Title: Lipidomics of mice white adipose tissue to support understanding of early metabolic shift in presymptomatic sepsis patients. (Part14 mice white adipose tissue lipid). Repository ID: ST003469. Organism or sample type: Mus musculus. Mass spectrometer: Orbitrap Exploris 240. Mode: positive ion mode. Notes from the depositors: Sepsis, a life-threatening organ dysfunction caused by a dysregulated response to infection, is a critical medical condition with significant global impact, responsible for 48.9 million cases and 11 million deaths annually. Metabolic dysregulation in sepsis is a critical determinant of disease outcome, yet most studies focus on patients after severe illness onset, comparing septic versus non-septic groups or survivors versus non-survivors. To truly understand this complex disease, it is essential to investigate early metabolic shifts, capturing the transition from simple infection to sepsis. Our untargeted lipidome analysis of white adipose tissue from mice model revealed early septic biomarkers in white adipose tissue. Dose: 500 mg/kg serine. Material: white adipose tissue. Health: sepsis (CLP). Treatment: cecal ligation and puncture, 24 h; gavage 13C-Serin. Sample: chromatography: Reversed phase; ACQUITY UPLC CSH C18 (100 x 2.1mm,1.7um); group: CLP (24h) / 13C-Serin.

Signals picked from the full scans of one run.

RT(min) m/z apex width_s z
13.96 1447.257 9.4e5 10 -
13.96 305.092 9.2e5 4 -
13.96 305.591 9.0e5 4 -
13.96 1234.357 8.1e5 4 1
13.96 429.089 7.5e5 5 -
13.96 1343.335 7.2e5 22 -
13.96 388.255 6.7e5 4 -
13.96 1371.365 6.7e5 10 -
13.96 693.688 6.5e5 3 -
13.96 308.026 5.8e5 6 -
13.97 1163.285 1.5e6 5 1
13.97 225.043 8.7e5 5 -
13.97 628.195 7.8e5 37 -
13.97 1328.311 5.9e5 16 -
13.97 361.366 4.7e5 7 -
13.98 823.666 3.5e6 5 1
13.98 1242.174 1.6e6 3 -
13.98 1387.290 1.4e6 10 -
13.98 690.603 9.2e5 7 -
13.98 1140.207 8.6e5 5 -
13.98 1001.288 8.0e5 4 -
13.98 750.559 7.9e5 26 -
13.99 1069.368 3.5e6 3 1
13.99 1068.366 3.2e6 3 -
13.99 692.582 1.3e6 5 -
13.99 936.306 1.3e6 3 -
13.99 1081.359 1.2e6 3 -
13.99 963.252 1.0e6 3 1
13.99 1265.207 1.0e6 3 -
13.99 1264.206 6.7e5 3 -
13.99 685.204 3.2e5 12 -
14.00 818.226 2.7e6 3 -
14.00 819.226 2.4e6 4 1
14.00 1082.374 2.3e6 3 1
14.00 718.598 1.9e6 4 1
14.00 937.307 1.3e6 3 1
14.00 764.574 1.2e6 35 -
14.00 983.296 1.1e6 3 1
14.00 1072.305 8.5e5 7 -
14.00 1281.227 7.2e5 3 -
14.00 758.222 4.3e5 7 -
14.00 1101.306 3.1e5 12 -
14.01 1112.339 3.3e6 3 1
14.01 564.644 2.6e6 4 1
14.01 1322.323 1.4e6 12 -
14.01 1448.256 5.4e5 3 -
14.01 684.203 4.4e5 12 -
14.01 482.405 4.1e5 14 -
14.01 1370.364 4.0e5 10 -
14.01 1251.224 3.9e5 3 -
14.01 1429.239 3.7e5 5 1
14.02 1326.321 1.0e6 12 1
14.02 1287.271 6.9e5 10 -
14.02 815.686 3.5e5 3 -
14.02 682.487 3.3e5 12 -
14.02 1312.298 3.2e5 11 -
14.02 372.102 3.0e5 12 -
14.03 967.318 6.6e5 5 1
14.03 628.551 6.3e5 9 1
14.03 966.317 5.9e5 5 -
14.03 1159.366 4.0e5 4 -
14.04 1218.256 2.9e6 5 1
14.04 626.572 2.3e6 3 1
14.04 631.527 2.1e6 5 1
14.04 1140.733 1.4e6 3 1
14.04 1097.217 1.2e6 5 1
14.04 1095.216 9.6e5 4 1
14.04 1080.242 8.9e5 5 -
14.04 1203.227 8.3e5 5 -
14.04 647.502 7.2e5 4 -
14.04 1197.140 6.5e5 7 -
14.04 1202.225 6.4e5 4 -
14.04 1079.233 5.7e5 3 -
14.04 1067.644 5.7e5 3 1
14.04 776.653 4.9e5 4 -
14.04 1177.036 4.4e5 3 -
14.04 735.552 3.6e5 3 -
14.04 668.619 3.5e5 6 -
14.04 1217.236 3.4e5 3 -
14.04 1192.235 3.3e5 4 -
14.04 1248.288 3.1e5 3 -
14.05 1102.318 1.9e6 5 -
14.05 1208.296 1.7e6 5 1
14.05 1116.337 1.7e6 9 1
14.05 1081.237 1.2e6 4 1
14.05 1198.141 9.0e5 7 1
14.05 831.695 8.3e5 5 1
14.05 638.656 7.2e5 12 1
14.05 1161.183 6.4e5 4 1
14.05 730.596 5.9e5 3 -
14.05 1372.361 5.8e5 7 -
14.05 1159.185 5.2e5 3 1
14.05 1136.345 4.7e5 5 -
14.05 591.535 3.9e5 3 -
14.05 950.202 3.5e5 4 -
14.07 1103.319 2.2e6 5 1
14.07 1039.249 5.9e5 3 1
14.07 676.587 2.9e5 4 -
14.08 593.598 1.9e6 5 1
14.08 666.687 1.8e6 4 1
14.08 708.512 1.8e6 26 1
14.08 966.226 1.4e6 4 1
14.08 615.580 4.2e5 4 -
14.08 680.619 3.4e5 6 -
14.09 657.543 2.7e6 4 1
14.09 673.518 1.0e6 4 1
14.09 288.922 4.8e5 14 -
14.09 694.635 3.0e5 3 -
14.09 617.551 3.0e5 3 -
14.09 1481.243 2.7e5 8 -
14.11 636.557 3.3e6 3 1
14.11 610.541 2.2e6 3 -
14.11 722.528 1.8e6 16 -
14.11 641.512 1.6e6 3 -
14.11 850.252 3.1e5 10 -
14.11 804.489 3.0e5 8 -
14.12 624.629 9.1e5 5 1
14.12 1141.213 7.3e5 5 -
14.12 1298.353 5.2e5 3 -
14.12 675.495 3.7e5 5 -
14.12 724.534 3.2e5 10 -
14.13 1144.273 2.5e6 4 1
14.13 1158.288 2.4e6 4 1
14.13 1190.313 2.2e6 5 1
14.13 654.567 2.2e6 6 1
14.13 1137.252 2.2e6 5 -
14.13 753.542 2.0e6 4 1
14.13 788.676 1.8e6 4 1
14.13 685.436 1.2e6 18 -
14.13 774.661 1.0e6 4 1
14.13 1137.172 7.2e5 4 1
14.13 760.644 7.0e5 3 1
14.13 659.522 6.9e5 7 1
14.13 982.255 6.2e5 4 -
14.13 1250.226 6.2e5 5 1
14.13 1140.212 5.1e5 6 -
14.13 710.627 5.0e5 8 1
14.13 1417.282 4.7e5 7 -
14.13 1419.277 4.6e5 7 -
14.13 1155.182 4.2e5 5 1
14.13 1157.270 3.9e5 3 -
14.13 1101.216 3.9e5 8 1
14.13 751.562 3.7e5 12 -
14.13 1010.252 3.5e5 3 1
14.13 1100.218 3.3e5 8 -
14.13 696.614 3.3e5 6 -
14.14 1206.301 3.2e6 3 1
14.14 1263.357 1.3e6 3 1
14.14 1262.357 9.1e5 3 -
14.14 983.251 7.5e5 3 1
14.14 1024.340 6.9e5 3 1
14.14 1052.372 5.5e5 3 1
14.14 1039.351 4.3e5 3 -
14.14 610.184 3.8e5 24 -
14.14 1038.350 3.5e5 3 -
14.15 664.624 7.1e5 4 1
14.15 1233.370 4.6e5 3 -
14.15 554.176 3.7e5 13 -
14.15 686.603 3.5e5 3 -
14.16 758.603 4.4e5 6 -
14.16 1311.298 3.4e5 5 -
14.16 1294.285 3.3e5 7 -
14.16 1147.333 3.3e5 4 -
14.17 722.630 3.1e6 3 1
14.17 1224.300 2.3e6 5 -
14.17 1206.230 1.9e6 3 -
14.17 1323.322 1.8e6 3 1
14.17 678.604 6.7e5 3 -
14.17 798.681 5.3e5 3 -
14.17 1476.242 4.7e5 10 -
14.17 740.640 3.8e5 4 -
14.17 1117.344 3.7e5 3 -
14.17 820.664 3.2e5 3 -
14.19 1225.302 3.0e6 4 1
14.19 888.304 1.4e6 3 -
14.19 889.303 1.4e6 3 1
14.19 770.259 8.3e5 3 1
14.19 1479.244 5.7e5 12 1
14.19 1371.269 4.8e5 6 -
14.19 1253.334 4.4e5 3 -
14.20 803.700 7.4e5 4 -
14.20 1445.378 5.9e5 9 1
14.20 537.536 3.9e5 14 -
14.21 1382.290 2.9e6 27 1
14.21 1280.364 2.0e6 9 1
14.21 734.628 1.9e6 5 1
14.21 1310.382 1.1e6 4 -
14.21 1388.290 7.3e5 10 -
14.21 1268.345 5.9e5 7 -
14.22 1295.205 3.6e6 3 1
14.22 762.660 3.6e6 5 1
14.22 1294.567 3.1e6 4 -
14.22 1335.393 3.0e6 5 -
14.22 1315.293 3.0e6 3 1
14.22 1140.733 1.9e6 4 1
14.22 1260.327 1.9e6 3 1
14.22 1321.380 1.7e6 4 -
14.22 1296.103 1.6e6 3 -
14.22 758.259 1.4e6 3 1
14.22 359.028 1.3e6 3 -
